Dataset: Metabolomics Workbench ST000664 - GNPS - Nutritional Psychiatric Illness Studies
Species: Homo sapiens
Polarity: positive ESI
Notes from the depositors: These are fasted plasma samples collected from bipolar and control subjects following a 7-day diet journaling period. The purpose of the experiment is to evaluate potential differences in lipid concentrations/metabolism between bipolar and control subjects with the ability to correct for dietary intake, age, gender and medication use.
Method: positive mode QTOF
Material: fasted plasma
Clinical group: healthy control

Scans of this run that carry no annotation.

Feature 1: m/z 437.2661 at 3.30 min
437.2631   100
59.0619   61
256.9637   58
316.9898   46
217.0288   17
402.3354   12
243.0948   5

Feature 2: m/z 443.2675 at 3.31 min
323.2248   100
309.2101   40
383.2483   23
341.2378   15
327.2224   8
324.2274   2
401.2515   2
383.2870   2
324.2440   1

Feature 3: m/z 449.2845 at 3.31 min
367.2830   100
449.2894   35
389.2571   22
315.2225   12
104.9936   12
356.0695   11
243.0140   7
389.2844   7
254.9930   6
329.2374   5
195.0380   4
117.0074   4
417.1647   3
267.9891   3
255.1169   3
432.3576   2
431.3986   2
59.0643   2
369.3423   2
243.0497   1
97.0008   1

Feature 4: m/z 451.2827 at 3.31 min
451.2832   100
59.0632   56
195.0397   54
369.2949   28
196.0404   15
416.3510   15
390.9772   15
353.2212   14
309.1972   10
253.1180   9
434.3628   8
116.9630   6
416.3694   4
315.2195   3

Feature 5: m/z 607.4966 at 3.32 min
323.2256   100
607.5049   67
341.2387   22
549.3287   11
547.2501   9
367.2866   8
457.2283   7
413.2832   5
487.2157   4
589.1530   3
549.3578   3
413.3239   3
301.1330   2
547.2775   2
195.0454   2
253.0854   1
205.0589   1

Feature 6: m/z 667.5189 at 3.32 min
667.5209   100
323.2257   36
607.4954   20
309.2094   19
341.2354   6
327.2259   4
383.2469   4
625.5167   3
563.2719   1
88.0779   1
625.5415   1
329.9881   1
323.1125   1
324.2284   1
605.2263   1

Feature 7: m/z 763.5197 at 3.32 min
763.5104   100
727.5427   40
635.4951   30
653.5099   19
419.2254   16
309.2049   14
703.4604   10
383.2454   10
401.2764   9
667.5121   9
569.2993   7
327.2115   5
630.4503   5
437.2207   4
704.3891   4
309.2172   3
401.2448   3
690.4517   2
703.4080   1
525.2263   1
475.2944   1

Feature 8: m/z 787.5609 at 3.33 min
443.2678   100
787.5591   90
727.5395   34
667.5210   23
309.2093   23
503.1985   15
383.2480   9
653.5120   8
727.4460   6
667.5504   5
593.4583   5
727.4783   5
184.0759   4
667.4913   4
401.2519   4
401.1907   3
503.1686   3
503.2771   3
444.2843   3
653.4846   3
481.2080   2
443.0135   2
401.2654   2
323.2558   2
667.5690   2
668.5116   2
667.3262   2
635.4684   2

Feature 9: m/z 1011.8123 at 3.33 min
667.5178   100
1011.8018   74
727.5463   9
951.7860   6
309.2120   6
635.4924   4
653.4980   4
727.5164   3
401.2536   2
727.5826   2
443.2704   2
951.8475   1
951.8199   1
1008.5071   1
951.6593   1
383.2394   1

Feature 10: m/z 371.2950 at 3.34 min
195.0341   100
116.9684   47
329.0113   29
59.0619   20
353.0493   17
268.9534   15
268.2585   13
371.2904   13
310.9935   10
152.9839   10
353.0280   8
295.0034   7
293.0010   7
134.9792   6
311.0121   6
118.9826   6
336.2600   6
355.0653   4
177.0129   4
267.0044   4
250.9958   4
177.1435   3
161.0350   3
159.0206   3
330.2493   3
286.9555   3
114.9509   2
195.0561   2

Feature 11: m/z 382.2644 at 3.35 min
323.2261   100
382.2643   37
365.3444   22
341.2388   21
149.0272   13
341.2664   12
324.2382   8
321.9930   8
202.9709   6
365.2954   5
323.2491   5
365.3184   3
100.1181   1

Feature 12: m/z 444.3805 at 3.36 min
444.3783   100
59.0627   80
324.2312   7
384.2589   3
323.2286   2
310.2113   2
342.2421   1

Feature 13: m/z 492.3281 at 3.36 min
475.2936   100
363.1744   77
307.1029   61
419.2305   37
251.0391   17
100.1136   16
432.1811   10
383.0542   10
195.0271   9
237.0903   8
433.2718   7
195.0408   5
411.1027   3
251.0506   3
116.9691   2

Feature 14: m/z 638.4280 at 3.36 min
638.4275   100
59.0628   23
253.0907   14
444.2523   7
195.0365   6
518.2587   2
443.2343   1
578.2416   1
232.9817   1
443.2610   1
581.2470   1
504.2427   1
219.1794   1
582.2325   1
578.2855   1

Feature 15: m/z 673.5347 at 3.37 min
673.5302   100
329.2421   90
195.0348   37
253.0899   31
613.4912   31
613.2132   29
461.3852   27
367.2796   18
629.2286   16
184.0742   15
553.1695   15
287.3107   8
637.4045   8
637.4402   8
613.4054   8
59.0639   5
575.3771   4
574.3890   4
59.0608   4
502.3540   4

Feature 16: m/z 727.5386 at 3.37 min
667.5143   100
323.2273   31
607.4992   24
727.5480   19
309.2113   13
443.2706   12
253.0908   10
383.2536   9
441.9876   6
341.2297   4
443.0055   4
645.2184   4
625.5239   4
195.0353   3
607.4689   3
342.0958   2
342.1147   2
383.2407   1
443.2456   1
442.9826   1

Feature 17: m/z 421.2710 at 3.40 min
169.0269   100
421.2730   65
256.9978   20
338.9756   17
113.0001   17
300.9850   16
256.9705   16
88.0752   16
214.9498   13
195.0365   12
240.9860   10
104.9959   8
198.9523   7
196.9295   7
338.9509   7
198.9715   7
262.9820   6
59.0634   6
212.9740   6
137.1344   1

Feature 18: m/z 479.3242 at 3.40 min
479.3220   100
59.0625   44
314.9862   9
195.0423   8
461.3839   4
461.3704   2
443.3538   2
415.3651   2
153.0060   1
134.9721   1
58.8873   1

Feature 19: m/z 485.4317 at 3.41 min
485.4342   100
100.1134   93
326.2879   18
83.0889   9
412.2917   5
384.2491   5
381.0135   5
195.0367   4
324.2242   4
55.0541   4

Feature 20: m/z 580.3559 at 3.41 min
195.0358   100
580.3511   17
116.9691   10
513.2153   3
152.9935   2
134.9772   2
399.3686   2
562.4771   1

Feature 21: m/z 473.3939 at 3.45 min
195.0363   100
279.0962   62
237.0808   31
413.2455   16
116.9695   13
88.0766   12
413.2744   9
293.0132   8
201.0416   8
456.3483   5
438.2342   5
353.2509   5
412.9545   4
390.9736   4
116.9832   3
414.2993   2
385.1616   2
370.9232   2
134.9836   1
59.0620   1

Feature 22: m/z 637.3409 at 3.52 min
637.3394   100
581.2580   18
353.1858   11
581.2859   7
628.9632   3
628.9825   2
525.2031   2
393.0850   2
517.2667   2
165.0328   2
297.1290   2
177.1107   2
241.0589   1
133.0813   1
147.1144   1
619.0616   1
89.0603   1
601.4261   1
593.1377   1
577.2760   1
525.2400   1
517.2458   1
473.0148   1
581.2230   1
450.9779   1
232.9825   1
401.2115   1
397.2382   1

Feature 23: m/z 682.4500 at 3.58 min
665.4571   100
682.4409   48
609.4015   39
637.3470   36
553.3416   32
665.4049   28
496.2700   25
195.0347   17
629.2758   16
622.0672   16
622.2819   16
133.0873   15
622.4597   12
59.0619   10
622.1270   8
608.3974   8
497.3081   7
646.2210   4

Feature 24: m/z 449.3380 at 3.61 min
59.0623   100
449.3423   95
195.0345   10
414.3533   6
391.2278   5
367.2921   5
238.9557   5
282.9275   5
263.0175   4
432.2728   4
292.9990   4
232.9812   3
322.9490   1

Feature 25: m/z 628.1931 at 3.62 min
355.0717   100
371.1051   97
628.1858   29
445.1192   26
281.0513   19
266.9991   16
435.3834   13
297.0804   13
429.0876   12
223.0708   11
593.1534   8
207.0343   6
341.0106   6
429.1061   5
225.0343   5
611.1679   5
435.4167   4
415.2661   4
522.2438   4
341.0419   3
593.1783   3
297.8639   3
297.0930   3
73.0477   3
503.8576   3
519.1232   2
207.0165   2
438.3459   2

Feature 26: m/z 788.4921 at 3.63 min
184.0733   100
786.0837   8
770.5707   8

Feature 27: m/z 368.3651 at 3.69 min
59.0624   100
368.3638   35
333.2171   7
149.0241   5
351.2281   4
351.2925   4
351.2667   3
310.0465   3
333.3274   2
308.0089   2
309.0492   2
307.9657   2
333.1992   1
195.0342   1
100.1137   1
196.0357   1
264.0284   1

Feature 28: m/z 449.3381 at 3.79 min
59.0630   100
449.3339   41
272.9724   9
195.0390   6
361.0463   5
330.9284   2
255.0053   2

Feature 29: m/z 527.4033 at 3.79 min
527.4020   100
133.0859   49
518.8906   45
510.4065   45
89.0634   23
328.1946   14
284.1762   13
423.1848   10
328.2125   5
327.2033   5
59.0651   4
195.0376   3

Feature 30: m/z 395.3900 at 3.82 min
395.3863   100
201.0463   58
232.9848   22
378.2631   21
196.1259   16
195.0314   14
378.3224   13
121.1043   11
378.3443   11
59.0628   11
274.9310   11
116.9683   10
335.0477   8
233.9874   8
294.0079   8
109.1023   7
98.9398   7
377.3716   7
210.1348   7
195.1230   6
146.8721   6
177.1705   6
195.1744   6
314.9801   5
377.1292   4
335.0649   4
140.9853   4
217.0162   3
